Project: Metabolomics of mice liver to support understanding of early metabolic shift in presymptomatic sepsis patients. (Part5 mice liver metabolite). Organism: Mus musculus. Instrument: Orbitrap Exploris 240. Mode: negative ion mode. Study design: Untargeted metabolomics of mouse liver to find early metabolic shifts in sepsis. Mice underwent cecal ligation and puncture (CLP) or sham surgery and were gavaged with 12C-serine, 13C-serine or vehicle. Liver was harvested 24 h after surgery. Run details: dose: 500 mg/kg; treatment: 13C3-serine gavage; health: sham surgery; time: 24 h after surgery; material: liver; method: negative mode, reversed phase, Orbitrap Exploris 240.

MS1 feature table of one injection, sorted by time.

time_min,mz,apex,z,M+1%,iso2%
0.97,219.845,1.7e5,-,-,-
0.97,221.842,1.3e5,-,-,-
0.97,195.811,5.3e4,-,-,-
0.99,248.904,1.2e5,-,-,-
0.99,157.863,4.5e4,-,-,-
0.99,342.824,3.7e4,-,-,-
1.00,131.984,2.5e5,-,-,-
1.00,386.939,2.4e5,1,42,42
1.00,294.880,1.6e5,1,26,40
1.00,143.935,1.5e5,-,-,-
1.00,418.891,1.5e5,-,-,-
1.00,275.906,1.4e5,-,-,-
1.00,289.949,1.2e5,1,20,35
1.00,307.907,9.2e4,-,-,-
1.00,303.913,9.0e4,-,-,-
1.00,434.867,8.6e4,-,-,-
1.00,532.874,8.4e4,-,-,-
1.00,178.949,7.8e4,-,-,-
1.00,115.990,7.6e4,-,-,-
1.00,262.930,6.9e4,-,-,-
1.00,116.986,6.7e4,-,-,-
1.00,312.917,6.5e4,-,-,-
1.00,548.849,6.4e4,-,-,-
1.00,260.919,5.8e4,-,-,-
1.00,117.936,5.0e4,-,-,-
1.00,297.878,4.6e4,-,-,-
1.00,149.937,4.6e4,-,-,-
1.00,276.954,4.3e4,-,-,-
1.00,308.906,4.2e4,-,-,-
1.00,534.871,4.1e4,-,-,-
1.02,302.874,2.6e5,-,-,-
1.02,312.903,1.7e5,-,-,-
1.02,314.900,1.2e5,-,-,-
1.02,180.862,1.1e5,-,-,-
1.02,320.886,1.0e5,-,-,-
1.02,340.946,9.2e4,-,-,-
1.02,144.904,8.3e4,-,-,-
1.02,110.943,8.1e4,-,-,-
1.02,276.876,8.0e4,-,-,-
1.02,325.880,8.0e4,-,-,-
